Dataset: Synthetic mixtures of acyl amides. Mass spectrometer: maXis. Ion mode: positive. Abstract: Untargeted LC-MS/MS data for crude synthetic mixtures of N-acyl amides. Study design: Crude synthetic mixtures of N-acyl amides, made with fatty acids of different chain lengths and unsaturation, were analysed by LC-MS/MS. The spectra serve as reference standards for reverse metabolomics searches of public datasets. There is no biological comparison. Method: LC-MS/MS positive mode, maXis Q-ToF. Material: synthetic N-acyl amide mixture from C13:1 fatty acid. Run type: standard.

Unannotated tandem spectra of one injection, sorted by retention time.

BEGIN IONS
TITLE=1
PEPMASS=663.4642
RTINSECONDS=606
663.465 999
661.536 44
661.457 33
661.388 25
660.570 25
660.485 27
601.517 34
551.331 34
551.306 24
397.181 25
391.168 35
382.181 24
379.204 42
351.174 36
339.147 24
325.161 26
325.120 29
305.249 25
295.149 26
291.154 27
281.130 25
267.122 26
255.125 30
237.112 31
235.125 41
221.117 36
211.093 23
209.081 24
197.079 36
195.103 34
193.090 40
181.082 33
179.063 47
137.058 30
123.039 56
121.061 24
END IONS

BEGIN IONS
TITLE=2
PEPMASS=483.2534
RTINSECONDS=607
483.257 378
481.267 341
480.254 237
367.217 293
349.161 190
323.145 246
309.126 196
307.154 188
295.152 365
295.124 186
279.123 274
277.144 218
267.123 278
265.144 218
253.142 242
253.100 298
252.128 250
251.127 220
251.090 274
239.129 201
237.110 999
235.092 259
225.077 257
209.080 416
207.097 209
205.082 265
182.089 211
181.084 703
179.102 362
179.068 224
177.089 248
153.053 209
137.057 227
123.040 973
121.063 472
89.062 177
END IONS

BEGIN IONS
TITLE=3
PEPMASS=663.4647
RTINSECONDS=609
663.465 999
661.525 36
661.464 57
661.352 36
601.515 29
495.260 22
489.427 24
487.413 22
365.192 22
361.271 23
345.159 21
336.196 24
335.223 22
335.183 25
329.160 24
323.149 24
295.152 23
295.113 26
283.116 26
257.153 25
253.105 35
249.106 24
237.107 26
225.071 31
209.076 28
197.080 47
195.098 39
193.082 34
181.084 73
177.087 29
163.075 24
153.051 47
149.058 23
137.055 26
136.082 24
123.041 77
END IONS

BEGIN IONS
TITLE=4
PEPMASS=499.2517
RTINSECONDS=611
497.382 999
497.277 306
497.234 276
365.198 147
311.147 207
309.164 163
309.130 190
307.158 221
299.107 141
295.188 181
295.149 433
295.117 176
293.134 178
267.120 176
255.121 339
252.096 150
251.126 180
237.109 408
235.128 141
225.078 143
223.094 383
221.116 199
209.077 381
197.080 147
195.100 549
194.127 138
183.065 156
181.085 363
179.106 283
179.067 225
177.088 185
165.052 292
163.076 433
137.056 314
133.101 149
123.042 863
END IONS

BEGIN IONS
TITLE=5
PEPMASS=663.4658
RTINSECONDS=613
663.465 999
661.539 58
661.456 37
661.375 23
661.322 36
660.555 25
660.475 34
603.495 24
551.331 23
495.267 50
393.189 28
371.168 36
355.152 25
353.193 29
330.164 23
325.163 25
323.141 29
311.142 27
295.115 25
293.137 24
275.122 28
255.123 56
253.135 23
237.111 38
235.130 46
211.095 48
197.081 36
195.099 63
191.069 27
181.083 59
179.102 32
165.085 41
165.053 29
137.057 55
123.041 72
121.062 24
END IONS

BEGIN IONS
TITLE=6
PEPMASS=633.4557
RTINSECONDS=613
633.453 999
631.489 72
631.408 44
631.331 33
630.513 32
573.478 35
571.503 68
433.198 25
351.148 37
337.164 52
331.171 28
329.156 87
323.145 28
321.130 28
313.160 34
312.152 27
311.141 27
295.152 52
295.119 26
283.112 28
271.114 35
267.119 37
255.122 41
253.106 29
239.092 30
235.101 28
211.092 60
197.078 30
195.103 32
193.082 44
181.084 76
164.078 36
163.073 39
137.057 35
123.041 137
END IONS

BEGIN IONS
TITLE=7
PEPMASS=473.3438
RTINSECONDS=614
473.345 999
471.387 20
471.322 29
471.224 20
369.184 16
311.148 23
305.158 18
253.102 18
237.105 17
211.097 16
209.079 47
207.101 16
197.078 35
195.099 28
193.083 40
184.889 20
181.085 32
179.068 25
151.076 23
137.057 35
123.041 41
121.067 19
97.064 18
95.087 16
END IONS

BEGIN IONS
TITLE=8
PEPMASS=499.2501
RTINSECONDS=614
499.256 202
497.384 367
497.351 208
497.280 298
369.197 158
351.179 125
325.163 254
311.146 309
309.170 192
309.128 142
296.157 126
295.151 128
279.149 129
269.135 247
265.103 157
255.119 202
253.140 196
253.104 148
251.124 208
239.102 157
237.110 466
235.130 237
223.095 126
221.079 129
211.093 122
209.078 170
197.077 293
195.100 282
181.082 392
179.067 212
177.089 277
165.051 144
163.074 203
151.075 132
137.058 364
123.041 999
END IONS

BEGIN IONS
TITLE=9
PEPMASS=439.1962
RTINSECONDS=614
439.190 324
437.216 999
377.192 210
368.396 356
311.145 367
309.170 399
309.135 205
295.151 229
293.135 279
283.108 258
281.137 268
267.122 292
255.126 226
253.107 239
251.124 670
249.109 306
239.088 258
237.109 478
221.117 385
211.095 236
209.079 866
207.095 290
205.086 292
197.080 380
195.105 258
195.057 236
193.083 449
181.085 678
179.066 345
177.094 207
169.046 295
165.051 327
163.073 327
123.041 988
121.063 617
116.073 287
END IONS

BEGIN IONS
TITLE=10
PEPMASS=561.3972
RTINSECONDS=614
561.398 999
559.471 125
559.426 56
559.365 42
559.329 35
558.499 20
558.451 17
503.341 19
371.185 18
351.177 20
313.162 17
293.131 24
267.116 18
261.109 17
255.127 24
253.102 19
237.109 19
211.095 23
209.081 46
207.065 15
197.119 19
197.079 23
195.101 23
179.064 29
163.072 21
137.057 31
123.041 35
END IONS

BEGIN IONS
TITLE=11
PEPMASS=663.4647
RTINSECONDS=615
663.467 999
661.553 24
661.443 37
661.342 36
660.542 26
660.501 34
601.510 27
551.333 21
496.263 21
495.266 22
439.223 23
393.178 30
391.249 22
345.153 21
329.155 28
323.186 22
299.105 23
295.149 20
253.089 25
237.143 24
237.111 36
225.075 26
221.116 22
211.095 37
209.085 34
207.098 21
207.061 22
195.098 24
193.083 23
191.069 28
183.064 28
179.065 26
157.099 24
137.057 44
123.042 70
103.015 21
END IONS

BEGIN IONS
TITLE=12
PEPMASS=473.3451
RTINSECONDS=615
473.346 999
471.391 16
471.326 59
417.304 18
305.207 18
255.121 32
251.122 25
237.150 19
223.093 19
209.081 48
207.100 16
193.086 42
164.080 19
137.059 22
123.042 51
121.065 36
120.065 18
107.084 16
102.054 29
END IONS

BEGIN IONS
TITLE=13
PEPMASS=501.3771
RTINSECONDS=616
501.376 999
499.357 22
499.281 18
499.247 20
498.245 12
369.182 13
353.191 16
311.141 15
295.154 25
269.136 20
255.120 19
239.092 13
238.114 17
237.109 36
235.133 12
231.063 13
209.079 23
207.101 13
195.098 26
193.088 12
183.063 14
181.080 20
179.068 13
149.058 12
138.064 14
123.040 47
END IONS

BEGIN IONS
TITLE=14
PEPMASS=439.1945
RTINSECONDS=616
437.242 459
437.177 268
351.179 230
349.168 220
307.151 348
293.139 264
267.120 432
265.101 264
263.124 320
253.105 240
251.125 206
251.093 182
249.114 214
239.088 198
237.107 362
235.131 228
223.093 520
221.116 248
209.077 380
207.098 286
205.083 214
197.080 533
195.061 198
193.083 640
181.084 667
179.068 246
177.089 450
165.087 212
164.081 240
163.072 310
161.096 186
151.072 202
149.057 222
137.056 564
123.042 999
121.063 537
END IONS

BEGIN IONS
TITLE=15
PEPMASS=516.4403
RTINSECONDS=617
516.438 999
514.391 20
513.378 26
459.412 42
309.168 21
305.264 72
304.261 372
269.138 19
255.117 21
253.103 22
251.126 21
239.125 30
237.103 23
235.132 17
223.094 27
211.096 23
209.078 49
197.077 23
195.099 41
193.086 17
181.085 61
179.065 30
165.054 35
164.081 17
163.073 32
137.056 68
135.079 24
123.041 97
END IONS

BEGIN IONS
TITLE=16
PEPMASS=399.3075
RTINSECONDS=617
399.309 999
397.225 23
279.118 24
275.160 24
255.119 22
237.110 32
223.098 20
211.098 26
209.113 21
209.078 32
197.082 28
195.100 23
193.082 40
188.071 24
181.084 23
179.111 18
165.052 22
163.071 20
137.096 27
137.058 37
123.042 107
END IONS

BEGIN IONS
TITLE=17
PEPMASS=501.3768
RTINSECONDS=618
501.376 999
499.415 14
499.362 13
499.241 28
319.141 16
311.146 16
295.157 21
271.118 14
267.121 17
259.117 17
237.110 34
235.128 15
223.096 37
221.116 15
219.093 18
217.126 13
211.090 20
209.079 20
197.076 25
195.099 32
181.086 37
179.069 36
153.052 19
137.055 21
123.041 44
121.062 15
END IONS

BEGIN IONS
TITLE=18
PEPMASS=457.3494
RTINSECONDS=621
457.350 999
455.343 20
455.232 29
311.147 20
295.151 28
255.122 17
253.108 19
251.122 25
239.088 14
235.136 14
210.084 16
209.078 49
197.079 35
195.099 15
183.067 18
181.083 38
179.109 14
177.088 19
137.057 27
125.017 14
123.043 72
121.061 20
END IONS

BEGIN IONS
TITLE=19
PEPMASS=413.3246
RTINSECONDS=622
413.325 999
279.157 25
253.107 27
237.112 31
223.097 65
221.113 22
209.081 43
207.099 24
205.084 25
191.070 23
183.063 35
181.084 20
165.052 23
137.058 25
123.041 59
END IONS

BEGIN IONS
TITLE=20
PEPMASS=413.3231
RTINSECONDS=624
413.324 999
411.231 34
411.202 23
357.187 23
283.113 69
281.138 34
269.134 29
267.120 39
255.127 24
237.112 29
226.081 23
223.095 84
209.079 88
197.079 33
195.059 24
183.065 29
181.080 28
179.068 33
165.090 28
163.074 28
137.057 44
123.045 43
111.043 26
END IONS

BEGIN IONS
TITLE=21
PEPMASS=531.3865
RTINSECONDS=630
531.387 999
529.459 305
529.370 36
528.350 10
475.265 6
473.253 8
282.136 6
271.117 6
270.146 7
267.122 7
255.121 15
253.108 8
237.106 14
235.133 7
223.133 6
222.116 11
211.097 7
209.080 12
197.078 17
195.099 10
193.083 13
183.063 14
181.084 14
179.068 13
137.057 6
123.041 40
END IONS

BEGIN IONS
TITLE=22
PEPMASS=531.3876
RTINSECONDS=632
531.387 999
529.458 230
529.367 22
529.263 15
528.442 6
473.334 7
431.383 7
349.181 6
345.161 7
341.155 7
325.124 7
305.169 7
291.154 7
265.099 6
251.124 11
239.087 9
223.095 10
209.079 16
197.076 15
195.103 10
193.085 9
179.067 10
165.054 7
163.071 6
151.073 10
137.054 9
123.043 27
END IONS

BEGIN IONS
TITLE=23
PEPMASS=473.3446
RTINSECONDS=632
473.345 999
471.323 60
471.292 28
471.240 17
417.254 13
354.376 18
305.162 20
283.117 16
265.105 14
255.121 19
237.108 18
223.096 15
210.085 20
209.080 38
193.081 19
181.085 20
180.071 20
175.033 13
138.091 88
137.057 31
123.040 35
122.066 54
121.064 743
115.075 16
END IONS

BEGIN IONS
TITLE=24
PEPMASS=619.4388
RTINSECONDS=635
619.439 999
617.467 28
617.337 26
616.534 23
616.465 13
557.495 13
539.997 18
477.994 11
475.994 10
419.195 13
389.238 10
381.194 19
357.150 19
349.197 13
349.157 12
338.342 12
311.147 12
309.135 10
295.152 12
293.187 10
293.138 20
291.155 12
277.106 12
267.119 11
255.117 13
253.138 18
237.113 18
235.130 24
209.080 18
197.079 19
193.084 11
181.085 29
179.071 13
137.064 13
123.040 39
97.063 12
END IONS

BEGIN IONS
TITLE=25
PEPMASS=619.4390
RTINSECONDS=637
619.439 999
617.531 23
617.462 33
617.338 12
617.288 14
616.507 14
558.021 12
540.010 41
477.991 26
417.297 10
398.189 10
393.959 10
363.181 10
363.140 13
355.364 14
335.144 11
329.161 23
313.164 13
311.150 13
280.086 10
277.143 15
255.119 13
251.120 12
237.106 11
231.060 11
211.094 10
209.079 33
197.078 21
193.081 16
181.083 19
123.043 24
END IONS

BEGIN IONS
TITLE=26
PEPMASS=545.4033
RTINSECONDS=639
545.403 999
543.471 25
543.426 29
543.390 22
543.324 17
487.383 24
385.183 14
325.164 11
323.150 13
311.147 16
293.176 14
293.134 18
271.122 12
267.122 22
251.113 13
239.124 12
238.110 12
237.145 12
237.114 14
209.080 11
197.080 17
195.098 19
193.087 21
191.069 14
183.063 19
182.087 11
181.082 45
138.065 14
132.987 13
123.042 46
END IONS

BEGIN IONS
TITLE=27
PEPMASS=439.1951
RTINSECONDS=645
437.233 643
379.173 157
351.196 206
349.208 208
309.130 232
307.150 332
295.151 237
295.111 168
293.131 228
279.155 160
267.119 308
255.132 162
253.138 228
251.127 601
251.086 273
237.108 474
235.130 319
223.094 182
211.096 221
209.077 418
207.098 262
205.084 381
197.077 288
195.098 244
195.066 248
193.086 390
181.082 574
179.105 215
179.069 293
178.090 170
165.048 179
164.086 270
163.073 184
137.057 279
123.041 999
121.063 635
END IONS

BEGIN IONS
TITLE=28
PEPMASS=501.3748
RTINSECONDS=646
501.376 999
499.320 12
499.234 15
445.371 12
439.258 15
369.188 18
329.155 16
321.128 13
311.146 17
295.152 19
267.120 14
255.120 28
254.111 17
253.141 18
251.127 12
238.116 17
237.111 33
235.128 16
226.950 13
224.094 12
221.117 18
209.079 28
197.078 35
195.101 32
193.083 19
181.085 39
179.102 14
177.090 12
164.077 13
163.078 11
137.058 18
123.041 54
109.066 12
95.086 11
END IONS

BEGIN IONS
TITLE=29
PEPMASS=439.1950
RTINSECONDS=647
437.298 211
437.244 606
325.161 315
321.171 371
311.142 311
309.132 181
307.154 399
295.154 261
293.133 246
281.139 201
267.121 350
265.103 283
251.096 235
237.109 352
235.128 209
223.092 524
209.079 738
197.077 214
195.066 181
193.122 188
193.082 291
191.067 304
181.083 438
179.106 524
179.068 442
178.083 190
177.087 190
165.054 246
164.076 268
163.073 414
153.051 255
137.056 416
125.024 190
124.046 181
123.041 999
121.063 628
END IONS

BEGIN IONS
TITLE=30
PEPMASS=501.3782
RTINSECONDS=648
501.377 999
499.364 15
499.306 29
499.239 23
417.249 11
369.188 22
295.146 18
293.174 12
279.120 13
269.136 12
255.117 26
253.110 16
251.122 13
237.111 33
223.095 13
209.078 18
197.078 23
195.100 23
181.085 37
179.069 20
177.093 14
165.050 19
137.055 21
123.041 43
END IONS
